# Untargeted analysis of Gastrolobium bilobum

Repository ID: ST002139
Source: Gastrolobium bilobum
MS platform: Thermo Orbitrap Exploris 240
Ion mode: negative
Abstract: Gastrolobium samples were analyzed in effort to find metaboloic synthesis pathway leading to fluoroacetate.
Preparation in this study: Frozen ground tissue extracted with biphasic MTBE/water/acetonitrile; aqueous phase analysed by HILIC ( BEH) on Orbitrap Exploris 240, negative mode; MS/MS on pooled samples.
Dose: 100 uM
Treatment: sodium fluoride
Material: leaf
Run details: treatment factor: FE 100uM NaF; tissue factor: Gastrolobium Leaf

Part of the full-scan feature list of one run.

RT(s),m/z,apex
1,91.0036,4.4e7
2,92.0070,1.0e6
3,61.9884,2.8e6
3,91.0036,4.4e7
3,61.9884,2.8e6
3,112.9856,2.0e6
4,100.9336,1.1e6
5,100.9336,1.1e6
5,91.0036,4.2e7
6,61.9884,2.8e6
6,91.0036,4.2e7
6,112.9856,2.1e6
6,61.9884,2.5e6
7,92.0070,9.9e5
7,112.9856,2.1e6
8,91.0036,4.2e7
8,61.9884,2.7e6
9,527.4470,1.9e6
9,173.9262,9.0e5
9,92.0069,8.7e5
9,587.3821,1.8e6
9,507.1215,8.6e5
9,61.9884,8.0e6
9,233.1546,2.4e6
9,316.0175,1.5e6
9,112.9856,4.4e6
10,365.2156,8.7e6
10,567.3911,2.8e6
10,381.2106,2.7e6
10,100.9336,2.4e6
10,489.2775,7.8e5
10,242.1762,1.0e6
10,257.0346,7.7e5
10,61.9883,1.7e7
10,547.0160,3.5e6
10,545.0180,1.7e6
10,239.1289,9.1e5
10,61.9884,1.7e7
10,383.2265,1.3e6
10,269.1395,7.9e5
10,116.9285,7.2e5
10,536.9870,6.9e5
10,414.3226,2.2e6
10,259.9549,1.9e6
10,404.2939,1.2e6
10,239.0925,8.6e5
10,388.2989,8.4e5
10,430.3176,7.5e5
11,431.3123,1.2e6
11,299.2592,7.3e5
11,428.3018,9.7e5
11,445.2920,8.8e5
11,429.2965,7.2e5
11,367.2313,2.9e6
11,431.1846,2.4e6
11,100.9336,1.5e6
11,193.0870,1.4e6
11,421.1560,7.1e5
11,253.1446,6.9e6
11,448.1748,1.7e6
11,91.0036,4.0e7
11,293.1760,1.2e6
12,173.0931,1.7e6
12,339.2653,9.9e6
12,402.2610,6.1e6
12,100.9336,1.2e6
12,375.2420,1.0e6
12,268.1918,1.1e6
12,483.1025,8.7e5
12,91.0036,3.9e7
12,459.2800,3.4e6
12,522.2756,8.6e5
12,263.0157,2.7e6
12,277.1445,1.6e6
13,265.1480,8.2e5
13,112.9856,2.4e6
13,197.0819,1.6e6
13,185.0819,9.1e5
14,211.0976,3.0e6
14,100.9336,1.1e6
14,341.1970,8.2e5
14,243.1602,4.5e6
14,221.0819,1.3e6
14,219.0146,2.9e7
14,236.0048,1.4e7
14,208.9858,6.6e6
14,287.0021,3.8e6
14,229.1445,1.7e6
14,129.0193,1.7e6
14,347.0257,7.3e5
14,91.0036,4.3e7
14,242.1762,5.3e6
14,61.9884,2.7e6
14,215.1288,1.4e6
15,347.1348,2.9e6
15,228.1605,2.2e6
15,300.9215,8.8e5
15,339.2000,8.2e5
15,126.9051,7.6e5
15,91.0036,4.1e7
15,325.1844,1.7e6
15,412.1560,1.2e6
15,171.0663,9.0e5
15,256.0409,8.9e5
15,173.1183,2.4e7
15,311.1687,1.6e6
15,347.2439,7.9e5
15,343.2127,3.5e6
15,201.1132,1.2e6
15,112.9856,4.0e6
15,214.1449,9.3e5
15,269.1395,1.8e6
15,301.0906,1.1e6
15,271.0824,9.0e5
15,225.1496,9.0e5
15,307.0591,9.0e5
16,187.0975,5.6e7
16,245.0966,3.0e6
16,334.0781,2.5e6
16,157.0507,2.3e6
16,375.2026,8.7e5
16,250.0933,8.4e5
16,308.0922,7.8e5
16,388.1251,1.6e6
16,200.0201,1.5e6
16,235.9967,1.0e6
16,91.0036,4.3e7
16,173.0819,9.5e6
16,263.0157,5.1e6
16,251.9795,2.8e6
16,249.1530,2.4e6
16,282.0468,1.2e6
16,421.1870,1.2e6
16,314.0131,9.1e5
16,374.1094,8.4e5
16,255.1287,9.1e6
16,318.1242,3.3e6
16,394.1732,9.8e5
16,331.1777,8.5e5
16,186.1136,7.5e5
16,382.1291,1.1e6
16,193.0904,7.6e6
16,268.0311,3.8e6
16,236.0041,1.0e6
16,319.0283,9.9e5
16,241.0121,7.9e5
16,91.0036,4.3e7
16,214.8800,6.7e6
16,340.1184,3.7e6
16,241.8990,3.5e6
16,132.8679,9.4e5
16,134.8652,7.6e5
17,61.9884,3.4e6
17,326.0730,8.2e5
17,187.8610,5.4e6
17,160.8420,7.8e5
17,82.9541,1.4e6
17,162.8391,7.2e5
17,61.9884,3.3e6
18,115.0037,1.7e6
18,91.0036,4.1e7
18,112.9856,2.0e6
18,92.0070,9.7e5
19,144.9235,1.7e6
19,100.9336,1.5e6
19,91.0036,3.9e7
19,115.0037,7.3e5
20,231.9317,6.0e6
20,61.9884,4.2e6
20,112.9856,3.1e6
20,159.0663,2.3e6
20,289.0718,7.9e5
21,91.0036,4.1e7
21,100.9336,8.2e5
21,145.0506,9.7e5
22,61.9884,2.7e6
22,145.0506,1.9e6
22,112.9856,2.1e6
23,434.2033,7.4e5
23,115.0037,8.7e5
23,91.0036,4.1e7
23,115.0037,9.4e5
23,187.8610,1.8e6
23,189.8580,1.2e6
23,92.0070,1.0e6
24,214.8800,6.0e6
24,61.9884,1.8e7
24,91.0036,4.2e7
24,287.0885,9.2e5
25,61.9884,5.4e7
25,304.0785,9.4e6
25,240.9021,7.4e6
25,213.9166,1.1e6
25,239.9037,3.3e6
25,242.8993,1.1e6
25,61.9883,1.2e8
25,241.8989,5.0e7
25,248.8936,3.0e6
25,195.9060,2.2e6
25,282.9022,1.3e6
